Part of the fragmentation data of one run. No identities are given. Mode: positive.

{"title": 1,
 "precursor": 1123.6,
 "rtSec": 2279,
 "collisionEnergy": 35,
 "msms": [[863.4, 3], [994.6, 7], [995.6, 4], [1065.6, 100], [1066.6, 64], [1067.7, 18], [1095.7, 3], [1105.7, 21], [1106.7, 16], [1107.8, 5]]}

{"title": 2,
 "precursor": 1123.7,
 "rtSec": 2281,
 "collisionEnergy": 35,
 "msms": [[863.4, 3], [994.6, 8], [995.6, 4], [1037.5, 3], [1038.5, 3], [1065.6, 100], [1066.6, 62], [1067.7, 18], [1095.6, 4], [1105.6, 23], [1106.6, 14], [1107.7, 5]]}

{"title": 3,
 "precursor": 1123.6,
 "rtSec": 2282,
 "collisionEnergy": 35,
 "msms": [[994.5, 7], [995.6, 4], [1037.8, 3], [1065.6, 100], [1066.6, 67], [1067.7, 18], [1105.6, 22], [1106.6, 17], [1107.7, 4]]}

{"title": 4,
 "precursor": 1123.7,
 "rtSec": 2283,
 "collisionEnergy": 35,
 "msms": [[994.6, 6], [995.7, 5], [1037.6, 4], [1038.6, 3], [1065.6, 100], [1066.6, 61], [1067.6, 17], [1095.6, 3], [1105.6, 23], [1106.6, 16], [1107.7, 5]]}

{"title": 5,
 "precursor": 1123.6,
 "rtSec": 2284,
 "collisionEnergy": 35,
 "msms": [[994.6, 7], [995.6, 4], [1037.6, 4], [1065.6, 100], [1066.6, 58], [1067.7, 18], [1095.6, 3], [1105.7, 23], [1106.7, 14], [1107.7, 3]]}

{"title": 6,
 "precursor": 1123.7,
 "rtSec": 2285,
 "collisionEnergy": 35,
 "msms": [[994.6, 6], [995.6, 4], [1037.6, 4], [1065.6, 100], [1066.6, 65], [1067.7, 20], [1095.7, 4], [1105.6, 23], [1106.7, 13], [1107.7, 6]]}

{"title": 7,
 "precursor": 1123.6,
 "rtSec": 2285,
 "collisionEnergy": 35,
 "msms": [[994.6, 8], [995.6, 5], [1037.6, 5], [1065.6, 100], [1066.6, 65], [1067.7, 21], [1095.6, 3], [1105.7, 25], [1106.6, 17], [1107.7, 5]]}

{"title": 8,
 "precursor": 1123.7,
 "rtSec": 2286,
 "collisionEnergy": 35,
 "msms": [[994.5, 6], [995.7, 3], [1037.6, 4], [1038.6, 4], [1065.6, 100], [1066.7, 65], [1067.6, 18], [1095.6, 5], [1105.7, 25], [1106.7, 18], [1107.8, 8]]}

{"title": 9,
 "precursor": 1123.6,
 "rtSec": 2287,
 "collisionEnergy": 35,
 "msms": [[994.6, 7], [995.6, 6], [1037.5, 4], [1038.6, 3], [1065.6, 100], [1066.7, 67], [1067.7, 20], [1095.6, 3], [1105.6, 25], [1106.6, 14], [1107.7, 5]]}

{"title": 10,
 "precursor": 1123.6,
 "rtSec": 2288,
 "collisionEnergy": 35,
 "msms": [[994.5, 6], [995.6, 5], [1037.6, 4], [1065.7, 100], [1066.6, 56], [1067.6, 19], [1095.6, 4], [1105.7, 24], [1106.7, 16], [1107.7, 5]]}

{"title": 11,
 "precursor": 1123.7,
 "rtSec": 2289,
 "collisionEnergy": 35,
 "msms": [[994.5, 8], [995.6, 4], [1037.5, 3], [1065.6, 100], [1066.6, 54], [1067.6, 20], [1096.7, 3], [1105.7, 25], [1106.7, 16], [1107.7, 5]]}

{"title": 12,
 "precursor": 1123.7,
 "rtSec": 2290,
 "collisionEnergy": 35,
 "msms": [[994.6, 6], [995.6, 5], [1037.8, 3], [1065.7, 100], [1066.6, 65], [1067.6, 17], [1105.7, 25], [1106.6, 14], [1107.6, 5]]}

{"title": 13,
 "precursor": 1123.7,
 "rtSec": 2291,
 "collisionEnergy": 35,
 "msms": [[994.6, 9], [995.6, 4], [1038.7, 3], [1065.6, 100], [1066.6, 68], [1067.7, 20], [1095.6, 5], [1105.6, 25], [1106.7, 17], [1107.7, 5]]}

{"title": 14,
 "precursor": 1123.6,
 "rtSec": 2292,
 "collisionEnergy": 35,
 "msms": [[863.6, 3], [994.6, 8], [1037.6, 4], [1065.6, 100], [1066.6, 63], [1067.6, 19], [1105.6, 24], [1106.6, 16], [1107.7, 5]]}

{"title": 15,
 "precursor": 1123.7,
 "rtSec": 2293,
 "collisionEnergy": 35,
 "msms": [[994.6, 7], [995.6, 4], [1037.6, 3], [1038.6, 3], [1065.6, 100], [1066.6, 63], [1067.6, 20], [1095.7, 3], [1105.6, 23], [1106.7, 13], [1107.7, 5]]}

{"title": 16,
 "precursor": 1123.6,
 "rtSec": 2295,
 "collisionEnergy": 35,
 "msms": [[994.6, 8], [995.7, 4], [1065.6, 100], [1066.6, 57], [1067.7, 20], [1095.6, 3], [1105.6, 25], [1106.7, 18], [1107.8, 4]]}

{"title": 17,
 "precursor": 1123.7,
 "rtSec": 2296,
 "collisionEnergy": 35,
 "msms": [[994.6, 6], [995.6, 5], [1037.6, 4], [1065.6, 100], [1066.7, 59], [1067.7, 19], [1095.7, 3], [1105.7, 22], [1106.7, 16], [1107.8, 6]]}

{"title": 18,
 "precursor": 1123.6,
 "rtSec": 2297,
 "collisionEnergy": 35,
 "msms": [[994.6, 8], [995.6, 4], [1037.6, 4], [1038.6, 3], [1065.6, 100], [1066.6, 64], [1067.7, 16], [1095.6, 4], [1105.7, 24], [1106.7, 15], [1107.7, 6]]}

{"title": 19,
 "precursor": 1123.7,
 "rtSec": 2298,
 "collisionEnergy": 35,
 "msms": [[994.6, 9], [995.7, 4], [1065.6, 100], [1066.7, 65], [1067.7, 19], [1095.6, 4], [1105.6, 22], [1106.6, 18], [1107.7, 6]]}

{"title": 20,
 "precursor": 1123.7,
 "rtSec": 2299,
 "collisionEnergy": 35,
 "msms": [[994.5, 7], [1037.7, 3], [1065.6, 100], [1066.6, 59], [1067.7, 16], [1095.7, 4], [1105.7, 24], [1106.6, 16], [1107.7, 5]]}

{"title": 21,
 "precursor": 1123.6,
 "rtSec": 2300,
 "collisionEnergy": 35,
 "msms": [[863.5, 3], [994.6, 9], [995.6, 7], [1037.6, 4], [1038.7, 3], [1065.6, 100], [1066.6, 67], [1067.7, 24], [1095.7, 4], [1105.6, 25], [1106.7, 15], [1107.7, 8]]}

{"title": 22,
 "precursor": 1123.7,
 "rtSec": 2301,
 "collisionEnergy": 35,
 "msms": [[994.5, 8], [995.6, 3], [1037.6, 4], [1038.6, 3], [1065.6, 100], [1066.6, 58], [1067.6, 20], [1095.6, 3], [1105.6, 22], [1106.7, 16], [1107.7, 5]]}

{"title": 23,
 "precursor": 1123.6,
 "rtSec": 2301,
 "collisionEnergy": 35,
 "msms": [[994.6, 6], [995.6, 4], [1037.6, 3], [1065.7, 100], [1066.6, 53], [1067.6, 20], [1095.7, 3], [1105.6, 24], [1106.7, 14], [1107.6, 4]]}

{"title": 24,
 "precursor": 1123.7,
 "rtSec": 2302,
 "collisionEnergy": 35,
 "msms": [[863.5, 3], [994.6, 7], [995.6, 4], [1037.6, 4], [1065.7, 100], [1066.6, 62], [1067.6, 19], [1095.6, 3], [1105.7, 22], [1106.7, 15], [1107.7, 6]]}

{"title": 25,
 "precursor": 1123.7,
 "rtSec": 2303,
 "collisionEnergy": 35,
 "msms": [[994.5, 7], [995.6, 5], [1038.7, 4], [1065.7, 100], [1066.6, 56], [1067.6, 19], [1105.7, 22], [1106.7, 14], [1107.8, 5]]}

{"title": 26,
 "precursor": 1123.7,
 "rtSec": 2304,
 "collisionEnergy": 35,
 "msms": [[994.5, 6], [995.6, 4], [1065.6, 100], [1066.6, 59], [1067.7, 18], [1095.7, 4], [1105.7, 27], [1106.7, 15], [1107.8, 5]]}

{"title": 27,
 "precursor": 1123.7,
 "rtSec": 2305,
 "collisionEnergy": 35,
 "msms": [[863.5, 3], [994.6, 8], [995.6, 4], [1037.7, 4], [1038.6, 3], [1065.6, 100], [1066.7, 63], [1067.7, 18], [1095.7, 3], [1105.7, 24], [1106.7, 17], [1107.8, 6]]}

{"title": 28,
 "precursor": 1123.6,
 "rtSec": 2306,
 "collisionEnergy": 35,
 "msms": [[994.6, 6], [995.6, 5], [1037.7, 4], [1065.7, 100], [1066.7, 59], [1067.6, 18], [1105.7, 25], [1106.7, 15], [1107.7, 5]]}

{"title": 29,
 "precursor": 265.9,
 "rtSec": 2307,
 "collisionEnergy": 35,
 "msms": [[249.1, 100]]}

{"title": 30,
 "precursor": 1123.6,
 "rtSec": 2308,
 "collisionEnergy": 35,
 "msms": [[994.6, 7], [995.6, 4], [1037.7, 3], [1065.6, 100], [1066.7, 62], [1067.7, 21], [1095.6, 3], [1105.6, 23], [1106.7, 13], [1107.8, 6]]}

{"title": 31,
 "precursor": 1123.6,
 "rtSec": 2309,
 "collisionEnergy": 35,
 "msms": [[994.5, 7], [995.7, 4], [1037.7, 3], [1065.6, 100], [1066.6, 60], [1067.6, 20], [1095.6, 3], [1105.7, 26], [1106.7, 15], [1107.7, 4]]}

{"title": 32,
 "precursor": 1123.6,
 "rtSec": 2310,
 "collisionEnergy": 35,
 "msms": [[994.6, 8], [995.7, 4], [1037.6, 4], [1038.6, 3], [1065.6, 100], [1066.6, 57], [1067.7, 17], [1105.7, 25], [1106.7, 17], [1107.7, 5]]}

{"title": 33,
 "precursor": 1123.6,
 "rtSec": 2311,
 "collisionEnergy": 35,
 "msms": [[994.6, 7], [995.6, 5], [1037.6, 4], [1065.6, 100], [1066.6, 56], [1067.6, 18], [1095.6, 4], [1105.7, 23], [1106.7, 14], [1107.8, 5]]}

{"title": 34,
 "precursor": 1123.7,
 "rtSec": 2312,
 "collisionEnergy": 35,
 "msms": [[994.6, 8], [995.7, 4], [1065.6, 100], [1066.7, 51], [1067.6, 18], [1095.6, 4], [1105.6, 22], [1106.6, 14], [1107.7, 5]]}

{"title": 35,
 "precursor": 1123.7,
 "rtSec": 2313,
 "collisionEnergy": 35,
 "msms": [[994.5, 6], [995.5, 5], [1037.7, 3], [1065.6, 100], [1066.6, 61], [1067.6, 21], [1095.6, 5], [1105.6, 22], [1106.7, 15], [1107.7, 6]]}

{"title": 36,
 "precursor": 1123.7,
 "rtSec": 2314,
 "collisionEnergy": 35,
 "msms": [[994.7, 8], [995.7, 4], [1037.5, 4], [1065.6, 100], [1066.6, 60], [1067.6, 21], [1095.7, 4], [1105.6, 23], [1106.7, 13], [1107.7, 6]]}

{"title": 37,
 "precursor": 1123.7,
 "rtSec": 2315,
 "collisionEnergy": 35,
 "msms": [[994.6, 7], [995.6, 5], [1037.6, 4], [1065.7, 100], [1066.6, 63], [1067.7, 20], [1095.7, 4], [1105.6, 22], [1106.7, 15], [1107.6, 5]]}

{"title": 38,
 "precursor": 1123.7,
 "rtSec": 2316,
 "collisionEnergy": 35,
 "msms": [[994.5, 8], [995.6, 5], [1037.6, 4], [1065.6, 100], [1066.6, 65], [1067.7, 20], [1105.6, 23], [1106.6, 17], [1107.7, 5]]}

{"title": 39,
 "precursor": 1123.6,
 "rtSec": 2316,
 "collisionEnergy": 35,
 "msms": [[863.3, 3], [994.6, 6], [995.7, 4], [1037.7, 3], [1065.6, 100], [1066.7, 59], [1067.7, 16], [1095.7, 4], [1105.6, 22], [1106.7, 15], [1107.8, 5]]}

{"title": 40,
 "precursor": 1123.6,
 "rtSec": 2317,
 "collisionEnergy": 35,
 "msms": [[994.6, 6], [995.6, 4], [1037.7, 3], [1065.6, 100], [1066.6, 58], [1067.7, 20], [1095.6, 4], [1105.6, 24], [1106.7, 15], [1107.8, 5]]}

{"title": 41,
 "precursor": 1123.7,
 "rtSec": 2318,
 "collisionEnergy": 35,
 "msms": [[994.6, 7], [995.6, 4], [1037.6, 3], [1065.6, 100], [1066.7, 63], [1067.7, 20], [1095.7, 4], [1105.7, 24], [1106.6, 15], [1107.6, 7]]}

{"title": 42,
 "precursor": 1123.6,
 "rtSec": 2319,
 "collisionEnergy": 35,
 "msms": [[863.4, 3], [994.6, 6], [995.5, 5], [1037.6, 3], [1038.7, 3], [1065.6, 100], [1066.6, 61], [1067.6, 20], [1095.7, 3], [1105.6, 24], [1106.7, 13], [1107.6, 5]]}

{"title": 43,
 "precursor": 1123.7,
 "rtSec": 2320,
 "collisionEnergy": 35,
 "msms": [[863.5, 3], [994.6, 9], [995.6, 4], [1065.6, 100], [1066.7, 65], [1067.8, 18], [1095.6, 4], [1105.7, 27], [1106.7, 16], [1107.7, 5]]}

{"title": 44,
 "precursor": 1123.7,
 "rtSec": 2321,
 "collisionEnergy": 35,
 "msms": [[994.6, 7], [995.6, 5], [1037.6, 3], [1065.6, 100], [1066.6, 62], [1067.6, 19], [1095.7, 4], [1105.6, 25], [1106.7, 15], [1107.8, 5]]}

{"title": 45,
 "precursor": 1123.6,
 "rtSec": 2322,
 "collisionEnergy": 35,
 "msms": [[994.6, 7], [995.5, 4], [1037.6, 4], [1065.6, 100], [1066.7, 57], [1067.7, 19], [1095.6, 4], [1105.7, 22], [1106.7, 14], [1107.8, 5]]}

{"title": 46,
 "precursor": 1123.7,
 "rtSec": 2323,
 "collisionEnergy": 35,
 "msms": [[994.5, 7], [995.6, 4], [1037.6, 3], [1065.7, 100], [1066.7, 56], [1067.7, 17], [1095.6, 3], [1105.7, 23], [1106.7, 14], [1107.7, 5]]}

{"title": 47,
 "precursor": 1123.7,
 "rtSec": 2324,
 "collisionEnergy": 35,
 "msms": [[994.6, 9], [995.6, 5], [1037.6, 3], [1065.6, 100], [1066.6, 67], [1067.6, 21], [1095.7, 3], [1105.6, 22], [1106.6, 16], [1107.7, 6]]}

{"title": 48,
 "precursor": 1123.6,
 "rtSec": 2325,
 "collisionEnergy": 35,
 "msms": [[994.6, 7], [1065.6, 100], [1066.6, 55], [1067.6, 20], [1105.6, 21], [1106.7, 15], [1107.7, 5]]}

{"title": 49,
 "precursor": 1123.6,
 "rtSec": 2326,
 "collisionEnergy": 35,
 "msms": [[994.5, 8], [995.6, 4], [1037.7, 3], [1065.6, 100], [1066.6, 59], [1067.7, 18], [1095.6, 4], [1105.7, 25], [1106.7, 17], [1107.8, 4]]}

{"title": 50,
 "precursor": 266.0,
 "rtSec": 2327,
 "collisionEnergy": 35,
 "msms": [[249.0, 100]]}

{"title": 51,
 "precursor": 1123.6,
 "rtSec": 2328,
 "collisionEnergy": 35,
 "msms": [[994.5, 8], [995.6, 5], [1037.6, 4], [1065.6, 100], [1066.7, 63], [1067.7, 22], [1095.6, 4], [1105.7, 24], [1106.7, 16], [1107.8, 4]]}

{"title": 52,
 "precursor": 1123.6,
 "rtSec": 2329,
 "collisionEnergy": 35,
 "msms": [[994.7, 7], [995.7, 4], [1065.6, 100], [1066.6, 56], [1067.6, 17], [1095.6, 4], [1105.6, 25], [1106.6, 15], [1107.8, 6]]}

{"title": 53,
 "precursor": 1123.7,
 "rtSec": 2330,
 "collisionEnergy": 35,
 "msms": [[994.5, 7], [995.6, 5], [1037.7, 3], [1065.6, 100], [1066.6, 66], [1067.7, 21], [1095.6, 4], [1105.6, 22], [1106.6, 16], [1107.7, 5]]}

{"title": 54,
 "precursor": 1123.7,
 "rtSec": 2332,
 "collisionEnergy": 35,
 "msms": [[863.5, 3], [994.5, 6], [995.6, 4], [1037.7, 3], [1065.7, 100], [1066.7, 60], [1067.6, 20], [1095.6, 4], [1105.7, 22], [1106.7, 17], [1107.8, 4]]}

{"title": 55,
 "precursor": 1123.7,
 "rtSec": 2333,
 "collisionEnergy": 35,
 "msms": [[994.7, 7], [995.7, 3], [1037.5, 3], [1065.6, 100], [1066.6, 58], [1067.7, 18], [1105.7, 24], [1106.7, 16], [1107.7, 5]]}

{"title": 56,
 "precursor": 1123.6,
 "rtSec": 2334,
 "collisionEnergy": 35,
 "msms": [[994.6, 8], [995.6, 5], [1037.6, 4], [1065.6, 100], [1066.6, 65], [1067.7, 18], [1095.7, 4], [1105.7, 23], [1106.7, 16], [1107.7, 5]]}

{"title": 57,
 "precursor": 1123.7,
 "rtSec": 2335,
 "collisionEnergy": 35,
 "msms": [[994.6, 7], [995.6, 4], [1037.7, 5], [1065.6, 100], [1066.6, 55], [1067.6, 17], [1095.7, 3], [1105.7, 23], [1106.7, 14], [1107.7, 5]]}

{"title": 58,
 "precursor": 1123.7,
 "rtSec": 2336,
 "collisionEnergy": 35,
 "msms": [[994.6, 7], [995.6, 3], [1037.7, 3], [1065.7, 100], [1066.6, 62], [1067.6, 21], [1095.6, 3], [1105.7, 25], [1106.7, 14], [1107.7, 6]]}

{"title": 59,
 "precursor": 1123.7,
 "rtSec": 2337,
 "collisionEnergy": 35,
 "msms": [[994.6, 7], [995.6, 3], [1037.6, 4], [1065.6, 100], [1066.7, 61], [1067.6, 22], [1095.5, 4], [1105.7, 25], [1106.6, 18], [1107.7, 5]]}

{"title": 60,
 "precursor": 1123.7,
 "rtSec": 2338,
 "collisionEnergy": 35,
 "msms": [[994.6, 10], [995.6, 5], [1037.7, 5], [1038.5, 4], [1065.6, 100], [1066.6, 59], [1067.6, 20], [1095.6, 4], [1105.6, 26], [1106.7, 17], [1107.7, 4]]}

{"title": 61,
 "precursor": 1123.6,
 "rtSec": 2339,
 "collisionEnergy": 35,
 "msms": [[994.6, 8], [995.5, 4], [1037.7, 3], [1065.6, 100], [1066.6, 61], [1067.6, 18], [1095.6, 3], [1105.6, 23], [1106.7, 16], [1107.8, 4]]}

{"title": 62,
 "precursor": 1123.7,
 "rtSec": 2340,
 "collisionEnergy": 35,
 "msms": [[994.5, 8], [995.6, 4], [1037.6, 4], [1038.6, 4], [1065.6, 100], [1066.6, 66], [1067.7, 22], [1105.7, 26], [1106.6, 13], [1107.7, 5]]}

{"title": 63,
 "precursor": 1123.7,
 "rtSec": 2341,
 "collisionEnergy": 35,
 "msms": [[994.6, 8], [1037.6, 4], [1065.6, 100], [1066.6, 61], [1067.6, 18], [1095.7, 4], [1105.6, 24], [1106.7, 13], [1107.8, 5]]}

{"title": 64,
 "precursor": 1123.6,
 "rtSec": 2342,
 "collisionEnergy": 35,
 "msms": [[994.5, 8], [995.7, 4], [1037.6, 4], [1065.6, 100], [1066.6, 62], [1067.7, 18], [1095.6, 4], [1105.7, 23], [1106.7, 16], [1107.7, 4]]}

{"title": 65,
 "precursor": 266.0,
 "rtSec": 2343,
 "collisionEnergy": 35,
 "msms": [[249.0, 100]]}

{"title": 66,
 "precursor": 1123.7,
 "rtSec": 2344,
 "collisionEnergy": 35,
 "msms": [[994.5, 8], [1037.6, 3], [1065.6, 100], [1066.7, 59], [1067.8, 16], [1105.7, 26], [1106.7, 14], [1107.7, 5]]}

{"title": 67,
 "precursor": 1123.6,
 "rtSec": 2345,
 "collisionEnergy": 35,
 "msms": [[863.4, 4], [994.6, 7], [995.6, 3], [1065.6, 100], [1066.7, 63], [1067.7, 18], [1095.7, 3], [1105.7, 21], [1106.7, 15], [1107.8, 6]]}

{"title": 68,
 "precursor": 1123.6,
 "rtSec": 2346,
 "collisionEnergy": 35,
 "msms": [[994.6, 6], [995.5, 4], [1037.6, 4], [1065.6, 100], [1066.6, 66], [1067.6, 18], [1095.6, 4], [1105.6, 22], [1106.6, 15], [1107.7, 5]]}

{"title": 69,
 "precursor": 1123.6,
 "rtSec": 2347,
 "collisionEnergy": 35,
 "msms": [[863.5, 3], [994.6, 6], [995.5, 3], [1037.7, 4], [1065.6, 100], [1066.6, 60], [1067.6, 19], [1105.6, 22], [1106.6, 17], [1107.6, 5]]}

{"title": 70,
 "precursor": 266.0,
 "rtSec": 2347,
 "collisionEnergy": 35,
 "msms": [[249.0, 100]]}

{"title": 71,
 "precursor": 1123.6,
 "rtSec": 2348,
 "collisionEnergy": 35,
 "msms": [[994.6, 7], [995.6, 4], [1037.6, 4], [1065.6, 100], [1066.6, 62], [1067.6, 17], [1095.6, 3], [1105.6, 22], [1106.6, 14], [1107.7, 4]]}

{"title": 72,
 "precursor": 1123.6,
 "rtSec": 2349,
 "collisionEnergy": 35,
 "msms": [[994.5, 7], [995.7, 6], [1037.6, 4], [1065.6, 100], [1066.6, 59], [1067.7, 16], [1095.7, 4], [1105.7, 21], [1106.7, 12], [1107.8, 5]]}

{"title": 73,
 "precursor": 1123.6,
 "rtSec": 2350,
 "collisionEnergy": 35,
 "msms": [[863.5, 3], [994.6, 8], [995.6, 4], [1037.7, 3], [1065.6, 100], [1066.7, 58], [1067.6, 20], [1095.7, 4], [1105.6, 20], [1106.7, 15], [1107.8, 5]]}

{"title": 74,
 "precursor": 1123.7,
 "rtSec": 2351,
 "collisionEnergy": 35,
 "msms": [[994.6, 8], [995.6, 4], [1037.7, 4], [1065.7, 100], [1066.6, 59], [1067.7, 18], [1105.7, 21], [1106.7, 15], [1107.6, 5]]}

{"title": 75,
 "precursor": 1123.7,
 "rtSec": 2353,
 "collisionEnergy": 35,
 "msms": [[994.6, 9], [995.6, 5], [1037.7, 4], [1065.7, 100], [1066.6, 62], [1067.8, 20], [1095.7, 3], [1105.7, 23], [1106.7, 15], [1107.7, 4]]}

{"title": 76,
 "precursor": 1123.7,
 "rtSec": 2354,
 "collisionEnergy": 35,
 "msms": [[994.6, 7], [995.7, 5], [1037.7, 4], [1065.6, 100], [1066.7, 55], [1067.8, 19], [1095.6, 3], [1105.7, 25], [1106.7, 14], [1107.8, 6]]}

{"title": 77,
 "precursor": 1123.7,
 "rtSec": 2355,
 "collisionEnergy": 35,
 "msms": [[994.6, 7], [995.7, 4], [1037.7, 4], [1065.7, 100], [1066.6, 64], [1067.7, 18], [1095.6, 3], [1105.7, 22], [1106.7, 15], [1107.6, 4]]}

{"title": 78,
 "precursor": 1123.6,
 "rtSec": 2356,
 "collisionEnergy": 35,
 "msms": [[863.4, 3], [994.6, 8], [995.6, 4], [1037.6, 5], [1065.7, 100], [1066.7, 57], [1067.7, 15], [1095.7, 4], [1105.6, 22], [1106.7, 15], [1107.8, 6]]}

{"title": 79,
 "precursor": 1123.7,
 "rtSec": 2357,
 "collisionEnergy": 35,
 "msms": [[994.6, 7], [995.6, 5], [1037.6, 3], [1065.6, 100], [1066.6, 59], [1067.6, 20], [1105.6, 22], [1106.6, 15], [1107.6, 5]]}

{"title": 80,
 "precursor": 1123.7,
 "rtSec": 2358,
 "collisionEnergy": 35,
 "msms": [[994.5, 8], [995.6, 3], [1065.7, 100], [1066.6, 53], [1067.7, 17], [1105.7, 23], [1106.7, 14], [1107.7, 4]]}

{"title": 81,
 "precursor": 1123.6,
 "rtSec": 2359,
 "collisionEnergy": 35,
 "msms": [[863.5, 3], [994.5, 7], [995.5, 5], [1037.6, 4], [1065.6, 100], [1066.6, 61], [1067.6, 20], [1105.7, 22], [1106.7, 15], [1107.7, 5]]}

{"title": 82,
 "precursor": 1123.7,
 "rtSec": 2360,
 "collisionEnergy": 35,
 "msms": [[994.6, 7], [995.5, 4], [1037.6, 3], [1038.7, 3], [1065.6, 100], [1066.6, 60], [1067.6, 18], [1095.6, 4], [1105.7, 22], [1106.7, 13], [1107.7, 5]]}

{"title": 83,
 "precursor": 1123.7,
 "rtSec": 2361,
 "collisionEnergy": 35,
 "msms": [[994.6, 7], [995.6, 5], [1037.6, 3], [1065.6, 100], [1066.6, 55], [1067.7, 19], [1095.7, 5], [1105.6, 25], [1106.6, 13], [1107.8, 5]]}

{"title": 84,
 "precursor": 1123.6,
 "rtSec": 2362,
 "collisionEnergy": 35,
 "msms": [[994.6, 7], [995.7, 5], [1038.6, 3], [1065.6, 100], [1066.7, 64], [1067.7, 22], [1095.6, 3], [1105.7, 25], [1106.7, 15], [1107.7, 5]]}

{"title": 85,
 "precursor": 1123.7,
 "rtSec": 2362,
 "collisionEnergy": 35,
 "msms": [[994.6, 8], [995.6, 5], [1037.7, 3], [1065.6, 100], [1066.6, 64], [1067.7, 15], [1095.6, 3], [1105.7, 22], [1106.7, 14], [1107.7, 4]]}

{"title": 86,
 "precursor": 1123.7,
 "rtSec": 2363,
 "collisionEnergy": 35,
 "msms": [[863.5, 3], [994.6, 8], [995.6, 4], [1037.7, 4], [1065.7, 100], [1066.6, 59], [1067.7, 19], [1095.6, 3], [1105.7, 23], [1106.7, 15], [1107.7, 6]]}

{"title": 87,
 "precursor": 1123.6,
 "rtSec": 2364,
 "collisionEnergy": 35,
 "msms": [[994.6, 7], [995.6, 4], [1037.7, 4], [1065.6, 100], [1066.7, 56], [1067.6, 17], [1095.6, 3], [1105.7, 22], [1106.7, 18], [1107.6, 4]]}

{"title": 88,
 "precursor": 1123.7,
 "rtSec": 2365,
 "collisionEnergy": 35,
 "msms": [[994.6, 7], [995.5, 4], [1037.7, 4], [1065.6, 100], [1066.6, 62], [1067.7, 20], [1095.6, 4], [1105.7, 24], [1106.7, 16], [1107.8, 5]]}

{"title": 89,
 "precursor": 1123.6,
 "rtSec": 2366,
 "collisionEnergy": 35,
 "msms": [[994.5, 8], [995.5, 4], [1037.7, 4], [1065.7, 100], [1066.7, 59], [1067.7, 18], [1095.6, 4], [1105.7, 22], [1106.7, 15], [1107.7, 5]]}

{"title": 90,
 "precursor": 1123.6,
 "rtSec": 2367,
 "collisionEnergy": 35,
 "msms": [[994.6, 6], [995.6, 5], [1037.6, 5], [1065.7, 100], [1066.6, 60], [1067.6, 16], [1095.6, 3], [1105.6, 23], [1106.6, 14], [1107.7, 5]]}

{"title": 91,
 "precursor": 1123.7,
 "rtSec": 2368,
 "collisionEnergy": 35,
 "msms": [[994.7, 7], [995.6, 4], [1037.6, 4], [1065.6, 100], [1066.6, 71], [1067.6, 22], [1095.6, 4], [1105.7, 27], [1106.6, 18], [1107.6, 5]]}

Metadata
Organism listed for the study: Lotus japonicus
Acquired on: LTQ-FT (Thermo Fisher Scientific)
Sample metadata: tissue: leaf; ecotype: MG-20; organism: Lotus japonicus
Data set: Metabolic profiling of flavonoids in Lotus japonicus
